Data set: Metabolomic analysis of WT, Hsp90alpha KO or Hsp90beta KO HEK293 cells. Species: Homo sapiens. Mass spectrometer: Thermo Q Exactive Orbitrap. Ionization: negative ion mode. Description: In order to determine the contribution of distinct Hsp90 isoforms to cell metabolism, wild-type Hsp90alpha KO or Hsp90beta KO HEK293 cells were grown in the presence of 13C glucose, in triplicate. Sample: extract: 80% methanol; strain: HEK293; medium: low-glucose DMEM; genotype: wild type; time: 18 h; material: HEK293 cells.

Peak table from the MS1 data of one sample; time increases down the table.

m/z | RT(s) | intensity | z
214.996 | 736 | 2.3e5 | -
291.027 | 736 | 1.8e5 | -
527.904 | 736 | 1.6e5 | -
210.963 | 736 | 1.4e5 | -
345.009 | 736 | 1.3e5 | -
245.007 | 736 | 1.3e5 | -
140.977 | 736 | 1.1e5 | -
81.580 | 736 | 9.6e4 | -
537.741 | 736 | 9.6e4 | -
202.903 | 736 | 5.3e4 | -
140.047 | 736 | 3.9e4 | -
392.905 | 737 | 2.6e5 | -
338.988 | 737 | 2.3e5 | -
404.053 | 737 | 2.1e5 | -
149.036 | 737 | 1.7e5 | -
274.913 | 737 | 1.3e5 | -
77.884 | 737 | 1.1e5 | -
124.036 | 737 | 8.4e4 | -
81.582 | 737 | 5.9e4 | -
99.762 | 737 | 5.8e4 | -
80.963 | 737 | 5.3e4 | -
279.077 | 737 | 4.2e4 | -
70.155 | 737 | 4.0e4 | -
107.247 | 737 | 3.8e4 | -
119.026 | 738 | 3.4e5 | -
97.974 | 738 | 3.0e5 | -
73.233 | 738 | 1.9e5 | -
142.975 | 738 | 1.7e5 | -
791.333 | 738 | 1.2e5 | -
153.224 | 738 | 9.7e4 | -
143.829 | 738 | 5.8e4 | -
349.986 | 738 | 5.3e4 | -
159.965 | 738 | 4.7e4 | -
86.966 | 738 | 3.6e4 | -
880.803 | 740 | 1.9e5 | -
198.918 | 740 | 1.7e5 | -
332.006 | 740 | 1.4e5 | -
96.981 | 740 | 1.3e5 | -
73.215 | 740 | 1.3e5 | -
96.959 | 740 | 1.0e5 | -
127.051 | 740 | 1.0e5 | -
153.226 | 740 | 6.0e4 | -
326.989 | 740 | 4.8e4 | -
81.582 | 740 | 3.6e4 | -
99.020 | 741 | 1.3e5 | -
176.923 | 741 | 1.3e5 | -
115.015 | 741 | 1.2e5 | -
889.315 | 741 | 1.2e5 | -
202.072 | 741 | 1.1e5 | -
146.028 | 741 | 1.0e5 | -
96.948 | 741 | 1.0e5 | -
226.012 | 741 | 7.9e4 | -
192.014 | 741 | 6.0e4 | -
307.676 | 741 | 5.3e4 | -
196.947 | 741 | 4.8e4 | -
291.005 | 742 | 3.0e5 | -
96.976 | 742 | 2.0e5 | -
139.004 | 742 | 1.9e5 | -
96.996 | 742 | 1.8e5 | -
742.342 | 742 | 1.1e5 | -
96.958 | 742 | 1.1e5 | -
176.874 | 742 | 8.9e4 | -
187.002 | 742 | 8.6e4 | -
82.521 | 742 | 7.8e4 | -
181.062 | 742 | 4.3e4 | -
194.961 | 743 | 3.0e5 | -
782.821 | 743 | 2.6e5 | -
176.942 | 743 | 2.3e5 | -
96.980 | 743 | 1.7e5 | -
420.021 | 743 | 1.6e5 | -
194.977 | 743 | 1.3e5 | -
327.061 | 743 | 1.2e5 | -
194.919 | 743 | 1.1e5 | -
96.983 | 743 | 9.3e4 | -
143.877 | 743 | 3.1e4 | -
638.781 | 743 | 2.9e4 | -
195.017 | 745 | 2.3e5 | -
130.042 | 745 | 2.3e5 | -
840.326 | 745 | 1.4e5 | -
229.012 | 745 | 1.1e5 | -
490.881 | 745 | 1.0e5 | -
425.038 | 745 | 8.7e4 | -
322.044 | 746 | 3.1e5 | -
292.937 | 746 | 2.8e5 | -
96.994 | 746 | 2.6e5 | -
94.030 | 746 | 9.8e4 | -
234.158 | 746 | 7.4e4 | -
292.791 | 746 | 4.2e4 | -
96.977 | 747 | 1.2e5 | -
194.924 | 747 | 1.1e5 | -
153.019 | 747 | 8.1e4 | -
104.035 | 747 | 7.4e4 | -
391.904 | 747 | 7.0e4 | -
150.020 | 747 | 3.8e4 | -
534.804 | 748 | 1.0e5 | -
149.024 | 748 | 8.9e4 | -
514.825 | 748 | 8.2e4 | -
198.017 | 748 | 6.9e4 | -
978.785 | 748 | 6.9e4 | -
96.974 | 749 | 2.9e5 | -
356.999 | 749 | 2.3e5 | -
128.010 | 749 | 1.2e5 | -
133.052 | 749 | 8.6e4 | -
194.973 | 749 | 8.4e4 | -
157.025 | 749 | 6.4e4 | -
211.134 | 749 | 6.4e4 | -
148.053 | 749 | 6.1e4 | -
157.087 | 751 | 2.7e5 | -
145.087 | 751 | 9.0e4 | -
206.057 | 751 | 5.9e4 | -
182.046 | 751 | 5.8e4 | -
100.004 | 752 | 1.5e5 | -
289.115 | 752 | 1.3e5 | -
141.056 | 752 | 7.4e4 | -
489.994 | 752 | 7.4e4 | -
118.041 | 752 | 4.8e4 | -
178.977 | 752 | 4.5e4 | -
177.037 | 752 | 3.3e4 | -
84.991 | 753 | 9.0e4 | -
262.032 | 753 | 8.5e4 | -
156.912 | 753 | 7.3e4 | -
183.005 | 753 | 6.7e4 | -
269.978 | 753 | 5.6e4 | -
180.060 | 753 | 5.6e4 | -
616.951 | 753 | 5.0e4 | -
179.046 | 754 | 1.1e5 | -
334.880 | 756 | 1.9e5 | -
199.098 | 756 | 6.1e4 | -
162.982 | 756 | 5.5e4 | -
163.040 | 756 | 5.3e4 | -
168.067 | 756 | 4.6e4 | -
90.011 | 756 | 4.2e4 | -
363.019 | 757 | 3.8e5 | -
112.015 | 757 | 7.9e4 | -
222.077 | 757 | 7.7e4 | -
90.019 | 757 | 6.1e4 | -
127.076 | 757 | 5.8e4 | -
436.828 | 757 | 5.5e4 | -
251.148 | 757 | 5.1e4 | -
155.035 | 757 | 4.7e4 | -
197.895 | 758 | 2.0e5 | -
408.108 | 758 | 1.9e5 | -
135.945 | 758 | 1.0e5 | -
130.060 | 758 | 6.7e4 | -
398.886 | 758 | 5.8e4 | -
264.039 | 758 | 5.6e4 | -
181.025 | 758 | 5.1e4 | -
259.036 | 758 | 4.8e4 | -
220.887 | 758 | 4.0e4 | -
193.953 | 759 | 1.5e5 | -
294.872 | 759 | 8.0e4 | -
198.893 | 759 | 6.7e4 | -
116.043 | 759 | 5.8e4 | -
87.045 | 759 | 5.4e4 | -
152.072 | 759 | 3.6e4 | -
169.087 | 761 | 1.3e5 | -
194.901 | 761 | 9.2e4 | -
159.103 | 761 | 7.5e4 | -
80.975 | 761 | 6.2e4 | -
460.996 | 761 | 6.2e4 | -
152.047 | 761 | 5.7e4 | -
192.042 | 761 | 4.8e4 | -
282.073 | 761 | 4.2e4 | -
177.092 | 761 | 4.2e4 | -
91.030 | 761 | 3.8e4 | -
148.024 | 762 | 1.7e5 | -
178.884 | 762 | 1.4e5 | -
172.025 | 762 | 1.3e5 | -
165.067 | 762 | 6.7e4 | -
143.046 | 762 | 6.5e4 | -
632.786 | 762 | 4.6e4 | -
178.051 | 762 | 4.2e4 | -
361.013 | 762 | 3.1e4 | -
391.021 | 763 | 2.0e5 | -
185.082 | 763 | 1.3e5 | -
123.056 | 763 | 1.0e5 | -
212.075 | 763 | 1.0e5 | -
176.929 | 763 | 8.3e4 | -
122.033 | 763 | 5.8e4 | -
231.006 | 763 | 5.2e4 | -
119.039 | 763 | 4.9e4 | -
502.030 | 763 | 4.7e4 | -
128.040 | 763 | 3.9e4 | -
203.056 | 763 | 3.2e4 | -
296.056 | 764 | 2.5e5 | -
293.046 | 764 | 1.4e5 | -
339.036 | 764 | 1.1e5 | -
513.822 | 764 | 9.7e4 | -
163.025 | 764 | 8.5e4 | -
902.784 | 764 | 6.2e4 | -
96.960 | 764 | 5.8e4 | -
389.016 | 764 | 5.6e4 | -
137.941 | 764 | 5.0e4 | -
128.045 | 764 | 4.1e4 | -
610.805 | 766 | 3.3e5 | -
394.033 | 766 | 1.5e5 | -
294.050 | 766 | 1.4e5 | -
103.004 | 766 | 1.2e5 | -
392.026 | 766 | 1.1e5 | 1
804.803 | 766 | 8.6e4 | -
